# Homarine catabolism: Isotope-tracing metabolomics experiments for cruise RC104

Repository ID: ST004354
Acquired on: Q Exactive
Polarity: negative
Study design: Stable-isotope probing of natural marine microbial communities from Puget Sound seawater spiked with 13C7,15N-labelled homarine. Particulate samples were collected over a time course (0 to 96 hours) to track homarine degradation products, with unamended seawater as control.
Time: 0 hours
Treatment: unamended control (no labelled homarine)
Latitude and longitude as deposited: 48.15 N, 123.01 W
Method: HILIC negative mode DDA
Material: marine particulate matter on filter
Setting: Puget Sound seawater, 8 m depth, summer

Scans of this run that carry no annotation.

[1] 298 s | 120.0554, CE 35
61.9872=122
65.0133=66
65.9263=32
69.0564=38
99.0439=37
120.0556=1000

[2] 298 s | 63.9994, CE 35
63.9612=14
63.9914=1000
63.9994=133

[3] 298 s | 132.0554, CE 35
64.9215=95
65.0132=150
67.0289=603
70.9630=92
77.0132=150
81.0445=255
91.0289=1000
93.0001=95
105.0444=198
132.0556=955

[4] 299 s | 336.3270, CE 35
52.0744=14
58.0286=47
61.9871=27
81.0317=16
129.1459=14
152.1246=16
274.8817=25
318.8898=20
336.3272=1000

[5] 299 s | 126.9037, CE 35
126.9039=1000

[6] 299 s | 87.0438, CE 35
51.6195=34
58.8334=29
63.6080=29
69.1253=31
72.2131=30
72.2263=30
72.4067=30
79.1474=30
82.5965=34
87.0439=1000

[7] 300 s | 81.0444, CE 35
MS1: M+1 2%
64.0180=52
65.0133=192
81.0445=1000

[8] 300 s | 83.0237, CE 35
66.9580=156
83.0238=1000

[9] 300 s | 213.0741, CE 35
63.9612=94
64.9690=201
92.0493=30
93.0527=33
136.0428=26
141.0005=34
142.0041=47
147.0998=71
149.1155=120
213.0779=1000

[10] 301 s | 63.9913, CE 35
63.9612=9
63.9913=1000

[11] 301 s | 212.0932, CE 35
63.9612=465
64.9690=1000
92.0493=286
93.0333=36
134.0270=34
136.0426=219
141.0004=419
146.0964=367
148.1121=639
156.0114=180

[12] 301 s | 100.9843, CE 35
50.8993=163
56.9504=163
56.9945=1000
58.0286=297
60.9919=544
72.9814=176
74.9925=221
84.9499=220

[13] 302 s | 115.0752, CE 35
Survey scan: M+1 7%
50.9397=41
59.0126=63
71.0126=95
71.0490=233
73.0395=94
97.0281=45
97.9301=68
115.0752=1000

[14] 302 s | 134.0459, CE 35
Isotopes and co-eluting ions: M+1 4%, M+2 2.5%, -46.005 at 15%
92.0242=41
107.0351=197
134.0461=1000

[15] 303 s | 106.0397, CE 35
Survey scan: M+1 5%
56.0754=7
58.0036=7
59.9952=27
64.0180=110
65.0132=141
79.0290=10
82.8717=7
106.0398=1000

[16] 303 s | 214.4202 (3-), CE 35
64.9690=128
65.9570=397
66.9648=1000
92.0493=287
138.0385=202
142.9963=298
146.0965=409
148.1121=806
150.1190=83
158.0074=181

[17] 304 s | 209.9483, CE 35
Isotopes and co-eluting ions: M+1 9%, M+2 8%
61.9871=1000
141.0005=102
156.0115=99
209.9485=481

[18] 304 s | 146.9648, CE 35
61.9871=1000

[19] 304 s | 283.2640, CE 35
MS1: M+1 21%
283.2640=1000

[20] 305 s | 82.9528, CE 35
66.9579=48
82.9529=1000

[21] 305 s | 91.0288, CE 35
50.0024=214
59.9660=81
64.0180=62
72.9579=24
73.0311=24
74.9895=553
75.9609=70
79.0268=22
91.0289=1000

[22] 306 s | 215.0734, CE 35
65.9570=95
66.9648=229
92.0492=27
93.0527=39
126.9039=32
143.9998=48
144.0080=46
147.0998=90
149.1155=136
215.0735=1000

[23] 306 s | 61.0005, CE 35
60.9918=1000

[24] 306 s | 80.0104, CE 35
54.8626=588
57.4480=618
60.4124=707
63.9611=1000
66.5031=653
69.3340=657
69.4055=660
69.4202=963
72.6109=696
77.2777=659

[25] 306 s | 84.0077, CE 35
57.0334=1000
74.8840=432

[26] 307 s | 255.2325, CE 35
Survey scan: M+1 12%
255.2328=1000

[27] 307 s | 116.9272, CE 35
60.9241=7
73.0283=18
99.9245=189
116.9273=1000

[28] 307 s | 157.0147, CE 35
65.0133=23
74.9925=32
78.9721=43
79.9799=41
90.9701=193
92.0493=159
93.0526=529
115.0288=32
130.0399=96
157.0151=1000

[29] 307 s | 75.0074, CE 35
50.7851=36
54.5385=41
56.4217=38
59.6299=38
59.9661=521
61.6010=42
63.6551=48
66.4575=46
75.0075=1000

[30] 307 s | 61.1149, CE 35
60.9919=1000

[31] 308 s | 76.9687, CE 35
59.9660=35
59.9840=13
76.9688=1000

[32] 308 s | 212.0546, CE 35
63.9612=473
64.9690=1000
92.0492=309
93.0332=35
134.0270=39
136.0427=238
141.0004=415
146.0964=398
148.1121=614
156.0114=192

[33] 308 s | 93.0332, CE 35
59.9660=18
65.0133=18
65.0384=19
73.0102=41
74.9895=172
75.9610=24
76.9687=24
76.9863=10
82.8818=7
93.0333=1000

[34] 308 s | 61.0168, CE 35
60.9918=1000

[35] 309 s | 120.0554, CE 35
58.9133=41
61.9871=186
67.9045=42
120.0555=1000

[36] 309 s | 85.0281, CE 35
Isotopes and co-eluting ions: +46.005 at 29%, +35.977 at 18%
56.9102=52
61.9377=59
63.8899=55
67.0419=61
68.9550=445
79.0351=60
85.0282=1000

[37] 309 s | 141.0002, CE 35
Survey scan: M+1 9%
63.9611=349
74.9925=1000
75.9933=71
93.0332=118
130.9333=69
141.0005=324

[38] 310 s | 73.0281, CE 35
72.9919=13
73.0282=1000

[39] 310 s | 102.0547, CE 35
61.9871=649
66.9916=52
73.0282=735
102.0548=1000

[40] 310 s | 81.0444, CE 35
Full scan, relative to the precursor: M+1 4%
64.0180=52
65.0132=187
81.0445=1000

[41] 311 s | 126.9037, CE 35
126.9038=1000

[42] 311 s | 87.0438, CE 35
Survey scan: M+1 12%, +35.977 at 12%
71.0139=38
78.9579=31
79.8815=34
87.0439=1000

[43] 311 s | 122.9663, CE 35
56.9945=545
58.0286=215
65.0133=271
81.0445=1000
82.0286=329

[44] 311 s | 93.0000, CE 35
59.9660=19
63.0449=8
65.0133=25
65.0384=19
65.9973=15
73.0102=48
74.9895=232
75.9609=28
76.9687=30
93.0000=1000

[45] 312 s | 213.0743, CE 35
63.9612=95
64.9690=209
92.0493=29
93.0526=37
136.0427=25
141.0005=35
142.0040=47
147.0998=75
149.1155=113
213.0779=1000

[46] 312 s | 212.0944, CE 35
63.9612=490
64.9690=1000
92.0493=286
93.0332=38
134.0269=39
136.0427=222
141.0005=473
146.0965=412
148.1121=644
156.0116=194

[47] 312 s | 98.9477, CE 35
75.9957=8
82.9529=19
98.9478=1000

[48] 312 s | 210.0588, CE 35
61.9871=1000
141.0005=147
156.0115=120
210.0588=200

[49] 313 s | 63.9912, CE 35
63.9611=6
63.9913=1000

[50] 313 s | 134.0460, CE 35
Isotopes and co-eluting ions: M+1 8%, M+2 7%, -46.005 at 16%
65.0133=9
92.0243=52
107.0351=201
134.0462=1000

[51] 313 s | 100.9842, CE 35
56.9946=1000
58.0285=219
59.9073=129
60.9918=367
61.9872=196
74.9926=231
85.9073=144

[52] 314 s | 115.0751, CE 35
51.0809=44
59.0126=116
71.0126=103
71.0490=187
88.9714=44
115.0753=1000

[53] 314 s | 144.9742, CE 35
100.9247=160
109.9874=161
118.0400=1000
130.9227=183

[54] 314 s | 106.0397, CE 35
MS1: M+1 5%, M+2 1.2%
59.9952=31
61.0367=11
64.0180=125
65.0133=139
93.0725=13
106.0398=1000

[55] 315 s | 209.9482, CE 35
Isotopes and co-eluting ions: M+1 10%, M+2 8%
61.9871=1000
64.9690=40
141.0005=181
156.0116=149
209.9485=510

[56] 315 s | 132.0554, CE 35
67.0290=525
76.0609=94
77.0133=239
81.0447=103
87.9220=100
89.8668=101
91.0289=1000
93.0001=259
105.0446=209
132.0558=576

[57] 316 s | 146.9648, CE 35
61.9871=1000

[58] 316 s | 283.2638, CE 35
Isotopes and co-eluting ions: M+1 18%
215.7289=12
283.2640=1000

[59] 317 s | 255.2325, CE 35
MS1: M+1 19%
255.2327=1000

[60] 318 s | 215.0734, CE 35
65.9570=110
66.9648=213
92.0494=29
93.0527=42
142.9963=32
143.9999=49
144.0080=35
147.0999=82
149.1155=144
215.0737=1000

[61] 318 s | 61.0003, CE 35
60.9918=1000

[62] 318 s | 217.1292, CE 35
61.9903=358
103.0788=383
126.9036=1000
145.0114=432
181.7910=338
187.1081=517

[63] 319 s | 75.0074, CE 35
54.7714=39
55.2003=36
58.4003=39
59.9661=417
66.2753=37
66.3232=41
66.4000=36
67.6158=32
75.0075=1000

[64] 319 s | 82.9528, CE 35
66.9580=52
82.9529=1000

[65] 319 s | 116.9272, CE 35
50.0671=6
73.0282=23
90.0085=14
95.9110=7
99.9245=188
100.9245=8
109.1098=7
115.0215=6
116.9273=1000

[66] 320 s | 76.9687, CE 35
59.9660=30
59.9840=24
76.9688=1000

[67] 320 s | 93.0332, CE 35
59.9661=15
65.0132=20
65.0385=17
65.9973=15
66.0167=8
73.0102=42
74.9895=151
75.9609=16
76.9688=24
93.0333=1000

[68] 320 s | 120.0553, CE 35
61.9871=224
69.9631=45
70.9089=48
103.9189=59
120.0555=1000

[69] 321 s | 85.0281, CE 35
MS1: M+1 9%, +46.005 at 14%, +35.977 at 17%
59.0449=67
68.9550=403
85.0282=1000

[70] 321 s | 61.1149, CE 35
60.9919=1000

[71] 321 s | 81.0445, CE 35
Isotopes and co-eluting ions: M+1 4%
64.0180=55
65.0133=175
81.0445=1000

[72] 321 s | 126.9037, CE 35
126.9038=1000

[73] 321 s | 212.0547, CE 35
63.9612=448
64.9690=1000
92.0493=287
93.0334=39
134.0271=43
136.0426=222
141.0004=454
146.0964=372
148.1121=596
156.0115=191

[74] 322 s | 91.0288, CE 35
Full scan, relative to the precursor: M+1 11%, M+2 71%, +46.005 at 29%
50.0024=177
54.9496=34
59.0127=81
59.9660=78
74.9895=597
75.9609=111
78.0274=28
91.0289=1000

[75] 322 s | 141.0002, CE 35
51.9594=66
57.0522=61
63.9612=366
65.9537=67
66.9676=65
74.9925=1000
85.0742=65
87.8890=72
93.0332=65
141.0009=398

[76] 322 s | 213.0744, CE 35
63.9612=97
64.9690=201
92.0493=27
93.0526=33
136.0427=26
141.0004=36
142.0040=48
147.0997=74
149.1154=116
213.0779=1000

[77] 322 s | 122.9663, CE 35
56.9946=554
58.0286=251
59.9841=219
64.0181=121
65.0133=224
81.0446=1000
82.0286=204

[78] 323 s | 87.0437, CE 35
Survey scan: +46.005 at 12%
53.3623=34
63.5902=36
63.6979=33
66.7430=37
70.7795=44
71.1338=32
72.2016=40
72.2770=40
78.8441=42
87.0439=1000

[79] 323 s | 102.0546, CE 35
61.9871=455
72.2977=47
73.0282=665
75.5716=56
79.2824=45
79.4267=46
80.2994=47
82.7693=48
86.7394=49
102.0548=1000

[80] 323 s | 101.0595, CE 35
56.9945=315
60.9918=190
61.9871=86
74.9924=64
84.9498=70
101.0595=1000

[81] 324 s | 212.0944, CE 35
63.9612=450
64.9690=1000
92.0493=296
93.0334=42
134.0271=31
136.0427=227
141.0005=389
146.0965=385
148.1122=618
156.0115=204

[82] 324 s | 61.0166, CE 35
60.9918=1000

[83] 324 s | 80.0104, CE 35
52.4860=809
59.0960=939
59.0981=908
63.9611=1000

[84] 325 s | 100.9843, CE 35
56.9946=1000
58.0285=347
60.9918=540
61.9871=202
74.9926=160
76.0930=184

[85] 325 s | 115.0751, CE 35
59.0126=105
64.8831=45
71.0126=97
71.0490=142
73.0395=82
82.9968=51
83.0180=46
97.9300=63
102.8598=47
115.0753=1000

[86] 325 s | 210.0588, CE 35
61.9871=1000
63.9612=59
64.9690=62
92.0493=36
141.0005=344
156.0116=312
210.0589=514

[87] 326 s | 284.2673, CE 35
61.9871=31
78.9437=7
124.0451=7
229.2906=6
284.2676=1000

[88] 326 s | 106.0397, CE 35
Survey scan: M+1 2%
59.9953=19
64.0180=113
65.0133=143
79.0289=9
106.0399=1000

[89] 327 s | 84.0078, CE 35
53.0587=709
57.0333=1000
62.9966=667
68.0990=776

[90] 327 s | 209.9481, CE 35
61.9871=1000
63.9612=74
64.9690=84
92.0493=47
141.0005=414
156.0115=357
209.9485=503

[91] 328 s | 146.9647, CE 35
61.9871=1000

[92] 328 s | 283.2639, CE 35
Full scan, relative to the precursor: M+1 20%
283.2641=1000

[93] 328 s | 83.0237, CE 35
66.9580=149
83.0238=1000

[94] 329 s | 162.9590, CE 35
56.9945=1000
61.9871=163
80.0105=31
95.0602=32
121.0507=164
122.9664=478
140.9772=324
162.9594=94

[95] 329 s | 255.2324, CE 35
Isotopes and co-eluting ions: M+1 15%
255.2326=1000

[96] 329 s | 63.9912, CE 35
63.9613=12
63.9914=1000

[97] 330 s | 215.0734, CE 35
65.9570=104
66.9648=234
92.0493=36
93.0527=28
142.9962=33
143.9997=53
144.0079=40
147.0999=82
149.1154=132
215.0735=1000

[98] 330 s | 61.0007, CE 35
60.9918=1000

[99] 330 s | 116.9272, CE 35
66.9152=8
73.0283=20
90.0085=21
99.9246=184
116.9274=1000

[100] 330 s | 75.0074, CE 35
55.7361=41
56.5676=39
59.9660=253
60.1187=35
69.2932=38
69.5536=34
72.3249=44
73.3554=42
75.0075=1000

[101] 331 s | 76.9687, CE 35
59.9660=31
59.9840=15
76.9688=1000

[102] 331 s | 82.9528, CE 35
66.9580=51
82.9529=1000

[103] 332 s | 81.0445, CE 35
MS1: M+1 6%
64.0180=53
65.0132=183
81.0445=1000

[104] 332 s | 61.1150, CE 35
60.9918=1000

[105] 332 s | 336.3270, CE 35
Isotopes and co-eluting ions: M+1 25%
58.0286=48
61.9067=18
61.9871=36
64.0599=17
165.0663=21
274.8804=24
275.9323=19
280.1587=17
318.8879=20
336.3272=1000

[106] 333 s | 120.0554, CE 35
61.9870=219
65.9973=48
73.0150=42
79.0287=46
85.9837=41
89.9899=46
93.9056=35
120.0555=1000

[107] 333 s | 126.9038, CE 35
126.9039=1000

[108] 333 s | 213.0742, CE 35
63.9612=98
64.9690=194
92.0493=30
93.0527=33
136.0427=35
141.0005=33
142.0041=46
147.0998=77
149.1154=113
213.0779=1000

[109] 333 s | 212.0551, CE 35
63.9612=517
64.9690=1000
92.0493=292
93.0334=38
134.0270=37
136.0427=236
141.0005=437
146.0965=399
148.1121=654
156.0115=200

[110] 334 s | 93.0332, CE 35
59.9661=9
65.0133=16
65.0384=18
71.0997=7
73.0102=40
74.9895=64
75.9610=7
90.8666=6
93.0333=1000

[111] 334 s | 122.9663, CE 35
56.9945=547
58.0286=204
61.0847=140
81.0445=1000
82.0285=223

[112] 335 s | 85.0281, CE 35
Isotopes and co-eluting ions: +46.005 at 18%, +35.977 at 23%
58.9452=62
60.0171=91
68.9550=430
83.0428=74
85.0283=1000

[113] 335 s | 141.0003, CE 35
54.9123=67
63.9612=431
74.9926=1000
105.9984=75
141.0005=453

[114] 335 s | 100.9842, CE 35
50.9473=119
56.9945=1000
58.0287=180
60.9919=510
61.9871=140
76.1033=159
85.0198=146

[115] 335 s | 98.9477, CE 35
55.0150=7
82.9529=18
98.9478=1000

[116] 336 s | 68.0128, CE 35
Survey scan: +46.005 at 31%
50.0024=317
50.8553=19
65.9972=20
68.0129=1000

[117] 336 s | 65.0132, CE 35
63.7281=10
63.9611=12
64.0054=23
64.9691=26
65.0133=1000

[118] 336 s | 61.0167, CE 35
60.9918=1000
